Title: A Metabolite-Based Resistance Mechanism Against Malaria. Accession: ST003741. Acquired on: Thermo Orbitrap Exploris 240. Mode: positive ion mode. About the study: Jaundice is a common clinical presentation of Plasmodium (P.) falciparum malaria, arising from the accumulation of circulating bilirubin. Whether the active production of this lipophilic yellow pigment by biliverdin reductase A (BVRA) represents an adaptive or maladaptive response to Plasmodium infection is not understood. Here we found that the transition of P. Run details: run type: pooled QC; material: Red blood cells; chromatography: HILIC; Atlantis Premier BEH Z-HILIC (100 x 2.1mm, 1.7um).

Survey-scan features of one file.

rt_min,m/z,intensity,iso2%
16.70,893.4684,6.2e5,-
16.70,798.5260,5.7e5,-
16.70,845.0530,4.8e5,-
16.70,800.5252,4.7e5,-
16.70,799.6315,4.5e5,-
16.70,894.5254,4.0e5,-
16.70,844.1088,3.4e5,-
16.70,850.0523,3.4e5,-
16.70,760.5507,3.2e5,-
16.70,801.8400,2.8e5,-
16.70,848.7736,2.6e5,-
16.70,851.3280,2.2e5,-
16.70,848.2177,1.9e5,-
16.70,309.9740,1.9e5,-
16.70,838.4413,1.7e5,-
16.70,800.9996,1.7e5,-
16.70,795.3647,1.6e5,-
16.71,758.3999,6.1e5,-
16.71,758.3499,6.1e5,-
16.71,241.9993,5.2e5,-
16.71,844.0541,4.2e5,-
16.71,800.6829,4.1e5,-
16.71,800.4182,4.0e5,-
16.71,891.2940,3.8e5,-
16.71,94.0449,3.8e5,-
16.71,848.7187,3.7e5,-
16.71,894.5851,3.6e5,-
16.71,848.3279,3.2e5,-
16.71,760.7494,3.2e5,-
16.71,893.7625,3.1e5,-
16.71,192.0615,2.6e5,-
16.71,837.2207,2.5e5,-
16.71,895.9387,2.3e5,-
16.71,882.4087,2.3e5,-
16.71,805.5273,2.3e5,-
16.71,882.3531,2.1e5,-
16.71,847.3303,2.0e5,-
16.71,806.7337,2.0e5,-
16.71,423.9543,1.9e5,-
16.71,854.0515,1.8e5,-
16.71,146.0296,1.7e5,-
16.71,339.9663,1.7e5,-
16.71,847.9407,1.6e5,-
16.73,797.9463,6.1e5,-
16.73,223.9886,6.1e5,-
16.73,128.0190,6.0e5,-
16.73,894.7594,4.6e5,-
16.73,795.9991,4.6e5,-
16.73,892.4695,4.3e5,-
16.73,893.5270,4.2e5,-
16.73,846.3851,4.2e5,-
16.73,893.5855,3.8e5,-
16.73,337.9690,3.7e5,-
16.73,844.3297,3.7e5,-
16.73,838.2751,3.5e5,-
16.73,799.7881,3.4e5,-
16.73,894.6429,3.3e5,-
16.73,794.5774,3.1e5,-
16.73,799.7362,3.0e5,-
16.73,851.3836,2.9e5,-
16.73,886.4074,2.8e5,-
16.73,848.9969,2.7e5,-
16.73,722.4776,2.6e5,-
16.73,794.0495,2.5e5,-
16.73,801.7332,2.5e5,-
16.73,845.7739,2.5e5,-
16.73,885.4657,2.4e5,-
16.73,798.8942,2.2e5,-
16.73,839.9417,2.2e5,-
16.73,896.1697,2.1e5,-
16.73,847.4942,2.1e5,-
16.73,798.7904,2.0e5,-
16.73,843.1622,1.8e5,-
16.73,852.5514,1.8e5,-
16.75,892.4105,6.5e5,-
16.75,893.4095,6.4e5,-
16.75,758.4502,6.2e5,-
16.75,842.9434,5.7e5,-
16.75,843.9977,5.2e5,-
16.75,758.5501,5.2e5,-
16.75,843.9427,5.2e5,-
16.75,758.1998,4.4e5,-
16.75,850.3919,4.2e5,-
16.75,845.1631,4.1e5,-
16.75,842.1106,4.0e5,-
16.75,850.1660,4.0e5,-
16.75,845.2195,3.5e5,-
16.75,801.4712,3.4e5,-
16.75,839.8852,3.2e5,-
16.75,801.5235,3.1e5,-
16.75,794.9463,3.1e5,-
16.75,798.6838,3.1e5,-
16.75,894.8806,3.0e5,-
16.75,838.3866,2.9e5,-
16.75,760.4996,2.9e5,-
16.75,804.2065,2.8e5,-
16.75,794.1027,2.8e5,-
16.75,802.8890,2.4e5,-
16.75,803.4715,2.3e5,-
16.75,839.3315,2.2e5,-
